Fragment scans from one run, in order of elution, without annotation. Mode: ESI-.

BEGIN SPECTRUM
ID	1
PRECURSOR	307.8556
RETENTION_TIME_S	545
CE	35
|Peak m/z|Rel. Int.|
|---|---|
|262.010|5|
|263.889|100|
END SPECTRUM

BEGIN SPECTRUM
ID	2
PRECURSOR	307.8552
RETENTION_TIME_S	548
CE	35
|Peak m/z|Rel. Int.|
|---|---|
|193.076|3|
|261.095|6|
|263.852|100|
END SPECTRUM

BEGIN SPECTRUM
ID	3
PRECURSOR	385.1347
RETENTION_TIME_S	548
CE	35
|Peak m/z|Rel. Int.|
|---|---|
|152.951|2|
|297.020|2|
|297.968|2|
|339.181|100|
|341.006|4|
|367.014|5|
|367.963|2|
END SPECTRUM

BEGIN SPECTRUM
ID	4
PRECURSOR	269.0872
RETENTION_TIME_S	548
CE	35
|Peak m/z|Rel. Int.|
|---|---|
|125.970|4|
|135.019|4|
|151.173|2|
|153.191|2|
|178.946|3|
|183.215|9|
|201.163|3|
|202.202|7|
|223.067|100|
|224.986|33|
|240.077|2|
|250.950|32|
END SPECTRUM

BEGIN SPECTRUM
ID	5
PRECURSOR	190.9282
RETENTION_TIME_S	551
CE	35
|Peak m/z|Rel. Int.|
|---|---|
|146.849|100|
END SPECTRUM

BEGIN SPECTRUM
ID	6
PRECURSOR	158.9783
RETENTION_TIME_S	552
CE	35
|Peak m/z|Rel. Int.|
|---|---|
|114.877|100|
|130.935|6|
END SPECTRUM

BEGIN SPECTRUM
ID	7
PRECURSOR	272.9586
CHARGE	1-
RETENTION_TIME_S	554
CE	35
|Peak m/z|Rel. Int.|
|---|---|
|115.000|4|
|158.954|100|
|198.970|2|
|229.018|29|
END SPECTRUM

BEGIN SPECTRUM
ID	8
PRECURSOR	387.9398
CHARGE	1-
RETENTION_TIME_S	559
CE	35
|Peak m/z|Rel. Int.|
|---|---|
|272.976|100|
|273.976|61|
END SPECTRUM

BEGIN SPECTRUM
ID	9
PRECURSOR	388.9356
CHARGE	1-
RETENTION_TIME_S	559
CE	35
|Peak m/z|Rel. Int.|
|---|---|
|273.001|93|
|274.004|98|
|274.960|100|
END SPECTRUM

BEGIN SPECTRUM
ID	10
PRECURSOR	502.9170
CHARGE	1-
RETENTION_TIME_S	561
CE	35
|Peak m/z|Rel. Int.|
|---|---|
|158.972|5|
|272.995|53|
|273.988|31|
|275.064|30|
|386.962|55|
|387.988|97|
|388.957|100|
END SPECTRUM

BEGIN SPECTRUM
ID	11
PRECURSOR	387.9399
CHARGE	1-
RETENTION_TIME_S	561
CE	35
|Peak m/z|Rel. Int.|
|---|---|
|273.013|100|
|273.951|26|
END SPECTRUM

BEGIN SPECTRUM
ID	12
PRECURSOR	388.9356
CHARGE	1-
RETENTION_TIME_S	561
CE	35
|Peak m/z|Rel. Int.|
|---|---|
|272.994|68|
|273.999|51|
|274.943|100|
END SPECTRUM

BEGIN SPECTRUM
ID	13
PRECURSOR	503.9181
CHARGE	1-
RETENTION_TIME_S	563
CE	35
|Peak m/z|Rel. Int.|
|---|---|
|158.931|2|
|272.995|28|
|274.020|17|
|275.006|37|
|276.001|5|
|386.904|28|
|387.974|32|
|388.921|100|
|389.935|38|
|457.974|2|
|459.073|4|
END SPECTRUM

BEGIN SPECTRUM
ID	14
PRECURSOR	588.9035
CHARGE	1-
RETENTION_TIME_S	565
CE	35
|Peak m/z|Rel. Int.|
|---|---|
|427.254|3|
|429.188|4|
|475.043|6|
|542.083|16|
|542.950|100|
END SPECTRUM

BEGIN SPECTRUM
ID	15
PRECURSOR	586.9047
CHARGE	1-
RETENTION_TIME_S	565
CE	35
|Peak m/z|Rel. Int.|
|---|---|
|427.037|7|
|473.071|2|
|540.825|100|
|542.682|5|
|569.115|2|
END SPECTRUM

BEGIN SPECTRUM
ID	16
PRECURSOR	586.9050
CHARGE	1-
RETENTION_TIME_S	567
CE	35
|Peak m/z|Rel. Int.|
|---|---|
|427.502|2|
|428.270|3|
|473.068|2|
|473.897|4|
|513.606|2|
|541.400|12|
|542.020|100|
END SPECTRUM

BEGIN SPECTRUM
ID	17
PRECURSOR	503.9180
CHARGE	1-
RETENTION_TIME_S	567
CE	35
|Peak m/z|Rel. Int.|
|---|---|
|158.997|2|
|272.975|30|
|274.032|19|
|274.994|34|
|276.080|7|
|386.958|27|
|388.076|38|
|388.943|100|
|390.019|40|
|458.990|3|
END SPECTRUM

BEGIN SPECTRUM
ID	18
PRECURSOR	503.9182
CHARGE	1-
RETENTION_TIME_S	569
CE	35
|Peak m/z|Rel. Int.|
|---|---|
|158.932|3|
|272.998|30|
|274.078|16|
|275.056|32|
|276.094|5|
|386.981|27|
|388.155|33|
|388.961|100|
|389.996|28|
END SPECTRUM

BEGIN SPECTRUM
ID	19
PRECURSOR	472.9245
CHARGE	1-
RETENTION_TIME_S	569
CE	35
|Peak m/z|Rel. Int.|
|---|---|
|427.008|100|
END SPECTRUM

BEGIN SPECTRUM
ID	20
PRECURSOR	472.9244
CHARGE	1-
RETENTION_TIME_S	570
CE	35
|Peak m/z|Rel. Int.|
|---|---|
|426.980|100|
END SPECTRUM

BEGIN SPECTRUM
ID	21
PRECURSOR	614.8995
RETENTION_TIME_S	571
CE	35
|Peak m/z|Rel. Int.|
|---|---|
|273.022|6|
|386.989|16|
|499.150|2|
|500.425|8|
|501.033|100|
END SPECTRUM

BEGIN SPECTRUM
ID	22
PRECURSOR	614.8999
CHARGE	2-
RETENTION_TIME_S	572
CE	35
|Peak m/z|Rel. Int.|
|---|---|
|273.038|7|
|386.995|16|
|500.195|8|
|500.909|100|
END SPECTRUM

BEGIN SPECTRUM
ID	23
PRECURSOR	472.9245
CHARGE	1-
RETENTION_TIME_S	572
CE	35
|Peak m/z|Rel. Int.|
|---|---|
|427.036|100|
END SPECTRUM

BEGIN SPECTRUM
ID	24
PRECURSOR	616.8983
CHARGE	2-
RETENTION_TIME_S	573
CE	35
|Peak m/z|Rel. Int.|
|---|---|
|273.050|8|
|274.059|3|
|274.936|4|
|386.941|12|
|387.996|9|
|389.065|12|
|500.929|31|
|501.969|66|
|502.954|100|
END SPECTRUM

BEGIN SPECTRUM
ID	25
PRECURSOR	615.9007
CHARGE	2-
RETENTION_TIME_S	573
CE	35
|Peak m/z|Rel. Int.|
|---|---|
|272.955|8|
|273.945|3|
|386.958|21|
|388.006|17|
|500.907|97|
|502.002|100|
END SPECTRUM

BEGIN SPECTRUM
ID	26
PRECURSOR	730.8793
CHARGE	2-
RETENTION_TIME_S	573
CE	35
|Peak m/z|Rel. Int.|
|---|---|
|273.057|7|
|274.992|3|
|386.961|8|
|387.937|5|
|389.035|7|
|500.916|23|
|501.886|21|
|502.918|46|
|614.855|20|
|615.835|35|
|616.845|100|
|656.993|5|
END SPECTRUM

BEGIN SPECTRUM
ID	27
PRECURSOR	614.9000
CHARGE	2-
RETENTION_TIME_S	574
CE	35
|Peak m/z|Rel. Int.|
|---|---|
|272.945|7|
|386.907|20|
|500.950|100|
END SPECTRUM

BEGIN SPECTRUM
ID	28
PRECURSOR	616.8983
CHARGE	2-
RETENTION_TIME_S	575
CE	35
|Peak m/z|Rel. Int.|
|---|---|
|272.957|6|
|273.977|4|
|386.934|12|
|388.020|13|
|389.031|13|
|500.904|41|
|501.942|78|
|502.995|100|
END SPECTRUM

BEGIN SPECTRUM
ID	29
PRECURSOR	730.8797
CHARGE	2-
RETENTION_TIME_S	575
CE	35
|Peak m/z|Rel. Int.|
|---|---|
|273.104|9|
|274.078|3|
|275.029|2|
|386.948|11|
|387.923|4|
|388.916|6|
|500.912|27|
|501.949|26|
|503.025|59|
|614.852|25|
|616.024|39|
|616.853|100|
|656.954|3|
|675.008|3|
|1187.708|3|
END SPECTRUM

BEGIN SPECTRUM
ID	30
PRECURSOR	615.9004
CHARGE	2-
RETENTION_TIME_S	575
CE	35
|Peak m/z|Rel. Int.|
|---|---|
|273.002|6|
|274.039|5|
|386.913|11|
|387.958|13|
|500.858|46|
|501.885|100|
END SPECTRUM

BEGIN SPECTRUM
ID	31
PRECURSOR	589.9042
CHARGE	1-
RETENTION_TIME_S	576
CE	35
|Peak m/z|Rel. Int.|
|---|---|
|201.973|15|
|203.197|8|
|274.192|9|
|430.126|3|
|445.820|12|
|475.066|7|
|476.060|15|
|504.099|4|
|518.204|15|
|542.882|100|
|544.021|56|
|561.894|14|
|563.080|8|
|580.115|2|
END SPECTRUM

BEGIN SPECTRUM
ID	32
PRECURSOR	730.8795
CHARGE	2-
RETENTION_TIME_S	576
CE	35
|Peak m/z|Rel. Int.|
|---|---|
|273.003|9|
|274.018|2|
|275.077|4|
|386.899|10|
|387.961|4|
|389.056|8|
|500.934|32|
|502.045|30|
|503.029|50|
|614.929|28|
|615.901|39|
|616.925|100|
|656.998|4|
|958.737|2|
|1073.683|2|
|1187.714|3|
END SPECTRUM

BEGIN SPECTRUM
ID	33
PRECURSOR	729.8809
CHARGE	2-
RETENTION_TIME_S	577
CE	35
|Peak m/z|Rel. Int.|
|---|---|
|273.059|6|
|386.964|16|
|388.047|5|
|500.917|74|
|501.967|30|
|609.916|2|
|614.877|100|
|615.924|53|
|627.874|3|
|655.043|6|
|656.020|11|
|657.018|3|
|684.033|4|
END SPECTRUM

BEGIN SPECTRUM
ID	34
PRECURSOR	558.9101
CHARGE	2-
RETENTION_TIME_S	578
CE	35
|Peak m/z|Rel. Int.|
|---|---|
|174.987|88|
|432.333|29|
|459.284|61|
|471.007|33|
|503.056|100|
|514.868|16|
|541.135|15|
END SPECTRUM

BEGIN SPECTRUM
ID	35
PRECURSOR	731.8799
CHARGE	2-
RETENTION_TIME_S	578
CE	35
|Peak m/z|Rel. Int.|
|---|---|
|272.957|9|
|274.052|5|
|275.013|7|
|386.944|7|
|387.985|7|
|388.979|8|
|390.055|5|
|500.967|11|
|502.000|33|
|502.990|43|
|503.957|40|
|615.005|6|
|615.972|31|
|616.981|56|
|617.959|100|
|658.073|4|
|960.894|3|
|1189.785|3|
END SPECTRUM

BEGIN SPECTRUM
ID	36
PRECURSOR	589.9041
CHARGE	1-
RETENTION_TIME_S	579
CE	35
|Peak m/z|Rel. Int.|
|---|---|
|430.253|15|
|447.062|28|
|473.000|17|
|475.075|29|
|476.033|7|
|507.196|6|
|516.995|17|
|541.996|7|
|542.908|68|
|543.854|96|
|545.952|15|
|559.107|10|
|560.985|7|
|561.866|100|
END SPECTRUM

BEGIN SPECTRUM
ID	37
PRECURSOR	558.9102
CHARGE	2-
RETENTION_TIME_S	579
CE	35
|Peak m/z|Rel. Int.|
|---|---|
|174.879|14|
|532.353|22|
|535.627|100|
|541.190|19|
END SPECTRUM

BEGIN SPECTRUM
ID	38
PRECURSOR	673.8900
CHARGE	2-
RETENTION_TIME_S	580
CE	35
|Peak m/z|Rel. Int.|
|---|---|
|468.870|8|
|545.387|52|
|560.280|14|
|577.675|100|
|583.306|21|
|585.885|17|
|619.031|45|
END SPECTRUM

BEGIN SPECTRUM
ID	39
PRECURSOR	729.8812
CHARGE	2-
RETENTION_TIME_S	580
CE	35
|Peak m/z|Rel. Int.|
|---|---|
|272.971|9|
|274.047|2|
|386.924|13|
|387.963|7|
|500.842|58|
|502.019|37|
|614.829|100|
|615.883|66|
|627.934|3|
|656.031|14|
|657.054|3|
|673.898|5|
|684.034|4|
END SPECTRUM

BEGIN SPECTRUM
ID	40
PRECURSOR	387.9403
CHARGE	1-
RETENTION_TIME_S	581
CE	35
|Peak m/z|Rel. Int.|
|---|---|
|272.986|100|
|273.967|47|
END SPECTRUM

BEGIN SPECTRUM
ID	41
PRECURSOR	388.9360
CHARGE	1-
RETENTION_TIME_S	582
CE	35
|Peak m/z|Rel. Int.|
|---|---|
|273.002|64|
|273.989|50|
|274.980|100|
END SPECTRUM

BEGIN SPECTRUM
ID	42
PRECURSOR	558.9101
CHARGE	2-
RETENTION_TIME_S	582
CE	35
|Peak m/z|Rel. Int.|
|---|---|
|175.077|12|
|389.033|13|
|445.146|30|
|502.160|78|
|515.025|63|
|530.127|71|
|531.093|18|
|533.196|100|
|549.277|75|
|720.973|17|
END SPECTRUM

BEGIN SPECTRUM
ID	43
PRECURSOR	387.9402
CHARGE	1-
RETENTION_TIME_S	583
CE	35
|Peak m/z|Rel. Int.|
|---|---|
|272.995|100|
|273.961|44|
END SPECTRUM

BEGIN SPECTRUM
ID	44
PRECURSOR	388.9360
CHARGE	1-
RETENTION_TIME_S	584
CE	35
|Peak m/z|Rel. Int.|
|---|---|
|273.001|79|
|274.006|73|
|274.955|100|
END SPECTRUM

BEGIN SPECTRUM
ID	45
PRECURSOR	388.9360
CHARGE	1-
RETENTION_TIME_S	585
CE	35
|Peak m/z|Rel. Int.|
|---|---|
|273.010|86|
|274.030|82|
|274.964|100|
END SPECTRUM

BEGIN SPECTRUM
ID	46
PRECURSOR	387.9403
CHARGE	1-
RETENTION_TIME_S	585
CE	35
|Peak m/z|Rel. Int.|
|---|---|
|272.984|100|
|274.050|48|
END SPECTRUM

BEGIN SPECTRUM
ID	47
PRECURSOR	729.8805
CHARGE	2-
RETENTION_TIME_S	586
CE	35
|Peak m/z|Rel. Int.|
|---|---|
|272.912|11|
|387.173|9|
|388.088|3|
|500.934|58|
|501.979|15|
|609.988|3|
|614.877|100|
|615.847|43|
|655.178|2|
|655.981|11|
|674.097|4|
|683.996|3|
END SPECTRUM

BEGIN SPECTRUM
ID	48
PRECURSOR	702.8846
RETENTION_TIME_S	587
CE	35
|Peak m/z|Rel. Int.|
|---|---|
|273.154|18|
|586.160|100|
|587.319|41|
|627.868|35|
|629.243|29|
|631.768|40|
|646.974|24|
|681.634|12|
|685.052|50|
|694.063|99|
END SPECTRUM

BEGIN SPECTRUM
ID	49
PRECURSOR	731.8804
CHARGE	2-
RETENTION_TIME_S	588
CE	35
|Peak m/z|Rel. Int.|
|---|---|
|273.005|7|
|274.098|5|
|275.016|4|
|276.041|2|
|386.993|4|
|387.928|6|
|389.037|9|
|390.061|3|
|500.847|9|
|501.912|31|
|502.909|36|
|503.906|46|
|615.890|23|
|616.968|49|
|617.866|100|
|657.882|3|
END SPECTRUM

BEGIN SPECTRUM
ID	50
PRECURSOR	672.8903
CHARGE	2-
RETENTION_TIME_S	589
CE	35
|Peak m/z|Rel. Int.|
|---|---|
|289.046|64|
|599.150|76|
|616.949|26|
|626.930|24|
|646.165|100|
|662.983|37|
END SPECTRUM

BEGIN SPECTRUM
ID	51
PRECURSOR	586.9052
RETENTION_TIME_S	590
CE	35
|Peak m/z|Rel. Int.|
|---|---|
|427.042|3|
|472.991|2|
|540.843|100|
END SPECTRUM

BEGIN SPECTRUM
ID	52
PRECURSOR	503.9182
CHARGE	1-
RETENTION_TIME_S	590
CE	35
|Peak m/z|Rel. Int.|
|---|---|
|158.939|3|
|273.032|31|
|273.982|15|
|275.018|33|
|276.114|4|
|386.995|28|
|388.083|30|
|388.975|100|
|389.955|26|
END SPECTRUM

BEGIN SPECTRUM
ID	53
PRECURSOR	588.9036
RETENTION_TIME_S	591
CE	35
|Peak m/z|Rel. Int.|
|---|---|
|199.046|3|
|273.165|10|
|429.387|4|
|431.141|3|
|475.011|6|
|500.183|3|
|542.242|37|
|543.025|100|
|560.753|2|
|562.263|5|
END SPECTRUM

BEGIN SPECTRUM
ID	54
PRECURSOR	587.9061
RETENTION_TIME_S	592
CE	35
|Peak m/z|Rel. Int.|
|---|---|
|426.723|7|
|428.076|21|
|473.001|21|
|474.118|39|
|541.927|100|
|543.745|36|
|559.922|26|
|569.234|8|
|570.393|20|
END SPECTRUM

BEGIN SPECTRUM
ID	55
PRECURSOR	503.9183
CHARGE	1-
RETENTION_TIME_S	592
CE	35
|Peak m/z|Rel. Int.|
|---|---|
|272.991|31|
|274.014|18|
|275.024|38|
|276.085|7|
|386.976|28|
|388.182|43|
|389.008|100|
|389.958|40|
END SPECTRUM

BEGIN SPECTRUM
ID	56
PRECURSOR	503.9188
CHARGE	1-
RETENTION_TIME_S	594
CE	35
|Peak m/z|Rel. Int.|
|---|---|
|158.991|3|
|272.991|30|
|274.024|16|
|274.995|32|
|276.009|6|
|386.994|26|
|388.008|25|
|388.956|100|
|389.926|29|
END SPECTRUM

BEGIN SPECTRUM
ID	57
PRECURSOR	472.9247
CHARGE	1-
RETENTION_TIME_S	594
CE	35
|Peak m/z|Rel. Int.|
|---|---|
|426.999|100|
END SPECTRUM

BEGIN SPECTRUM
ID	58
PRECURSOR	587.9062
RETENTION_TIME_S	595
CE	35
|Peak m/z|Rel. Int.|
|---|---|
|402.114|5|
|427.943|6|
|472.329|6|
|473.971|11|
|530.152|5|
|541.928|100|
|560.325|4|
|570.040|5|
END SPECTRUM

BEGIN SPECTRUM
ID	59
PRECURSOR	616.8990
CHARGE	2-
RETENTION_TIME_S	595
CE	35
|Peak m/z|Rel. Int.|
|---|---|
|273.056|8|
|273.996|2|
|275.037|3|
|386.909|12|
|387.998|6|
|388.936|12|
|500.892|27|
|501.927|35|
|502.887|100|
END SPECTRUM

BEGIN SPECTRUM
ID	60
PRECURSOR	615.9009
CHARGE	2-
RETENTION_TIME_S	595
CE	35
|Peak m/z|Rel. Int.|
|---|---|
|273.018|5|
|274.024|3|
|386.957|19|
|388.040|16|
|500.923|73|
|501.883|100|
END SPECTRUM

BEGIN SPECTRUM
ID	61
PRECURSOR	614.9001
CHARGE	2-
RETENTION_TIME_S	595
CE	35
|Peak m/z|Rel. Int.|
|---|---|
|273.019|7|
|386.911|19|
|500.876|100|
END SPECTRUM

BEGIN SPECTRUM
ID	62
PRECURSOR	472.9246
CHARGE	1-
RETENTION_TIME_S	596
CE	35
|Peak m/z|Rel. Int.|
|---|---|
|426.985|100|
END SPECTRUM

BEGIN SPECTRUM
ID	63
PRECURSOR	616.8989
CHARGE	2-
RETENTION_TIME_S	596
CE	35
|Peak m/z|Rel. Int.|
|---|---|
|273.079|7|
|274.055|3|
|275.049|3|
|386.928|12|
|387.938|9|
|388.963|12|
|500.965|37|
|502.035|66|
|502.951|100|
END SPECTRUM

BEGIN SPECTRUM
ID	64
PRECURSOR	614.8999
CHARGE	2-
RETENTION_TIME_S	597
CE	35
|Peak m/z|Rel. Int.|
|---|---|
|272.947|8|
|387.015|19|
|500.855|100|
END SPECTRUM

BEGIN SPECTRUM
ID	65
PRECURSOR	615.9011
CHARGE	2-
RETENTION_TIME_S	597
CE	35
|Peak m/z|Rel. Int.|
|---|---|
|273.041|7|
|274.080|3|
|386.952|20|
|387.988|9|
|500.892|100|
|501.908|56|
END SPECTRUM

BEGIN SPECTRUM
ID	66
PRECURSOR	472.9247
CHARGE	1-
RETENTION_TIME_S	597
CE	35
|Peak m/z|Rel. Int.|
|---|---|
|427.012|100|
END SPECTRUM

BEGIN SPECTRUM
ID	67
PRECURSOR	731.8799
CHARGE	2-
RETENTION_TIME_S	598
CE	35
|Peak m/z|Rel. Int.|
|---|---|
|273.042|6|
|274.086|4|
|275.025|5|
|386.925|3|
|387.966|7|
|388.996|8|
|500.899|7|
|501.926|23|
|502.969|31|
|503.945|37|
|615.804|23|
|616.912|36|
|617.912|100|
|658.097|2|
END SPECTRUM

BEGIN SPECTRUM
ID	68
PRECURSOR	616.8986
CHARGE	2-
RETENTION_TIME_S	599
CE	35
|Peak m/z|Rel. Int.|
|---|---|
|273.028|7|
|273.978|2|
|275.010|3|
|386.925|11|
|387.953|6|
|388.994|11|
|500.883|31|
|501.912|40|
|502.985|100|
END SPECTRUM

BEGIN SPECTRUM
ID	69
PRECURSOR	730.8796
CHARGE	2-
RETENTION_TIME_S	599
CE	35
|Peak m/z|Rel. Int.|
|---|---|
|273.017|9|
|274.168|4|
|275.046|3|
|386.957|12|
|387.972|4|
|389.083|6|
|500.921|28|
|501.905|25|
|502.909|51|
|614.862|25|
|615.869|38|
|616.913|100|
|959.017|3|
|959.696|4|
|1073.736|3|
|1186.506|3|
|1187.287|4|
|1187.930|4|
END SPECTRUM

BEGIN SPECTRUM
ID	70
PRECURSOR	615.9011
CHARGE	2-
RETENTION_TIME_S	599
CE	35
|Peak m/z|Rel. Int.|
|---|---|
|273.051|6|
|274.036|2|
|386.891|17|
|387.932|12|
|500.918|65|
|501.906|100|
END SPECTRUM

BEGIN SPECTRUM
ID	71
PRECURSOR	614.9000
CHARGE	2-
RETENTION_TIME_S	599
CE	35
|Peak m/z|Rel. Int.|
|---|---|
|272.898|7|
|387.029|19|
|499.010|3|
|500.819|100|
END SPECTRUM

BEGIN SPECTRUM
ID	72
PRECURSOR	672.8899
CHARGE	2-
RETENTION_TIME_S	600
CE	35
|Peak m/z|Rel. Int.|
|---|---|
|274.103|22|
|288.902|44|
|289.973|100|
|291.113|32|
|545.034|14|
|600.510|42|
|615.903|16|
|616.856|71|
|649.109|8|
|662.936|10|
|680.901|47|
END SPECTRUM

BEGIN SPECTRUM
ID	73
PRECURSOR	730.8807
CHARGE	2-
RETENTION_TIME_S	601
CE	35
|Peak m/z|Rel. Int.|
|---|---|
|272.963|12|
|275.040|3|
|387.007|7|
|388.046|4|
|389.029|9|
|500.909|25|
|502.020|26|
|503.004|50|
|614.819|22|
|615.943|34|
|616.838|100|
|656.949|3|
|958.683|2|
|1073.740|2|
|1187.466|3|
END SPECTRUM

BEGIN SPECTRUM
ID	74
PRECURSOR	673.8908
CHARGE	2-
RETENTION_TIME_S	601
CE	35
|Peak m/z|Rel. Int.|
|---|---|
|290.197|21|
|504.199|16|
|584.166|67|
|600.312|30|
|600.946|18|
|628.252|100|
|643.975|31|
|650.234|31|
END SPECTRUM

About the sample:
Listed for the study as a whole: Petroselinum crispum, blank sample
Mass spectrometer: LTQ-FT (Thermo Fisher Scientific)
This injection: treatment: cultivation shelf grown, 15N labeled; cultivar: Paramount; organism: Petroselinum crispum
Data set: LC-MS analysis of parsley
Accession: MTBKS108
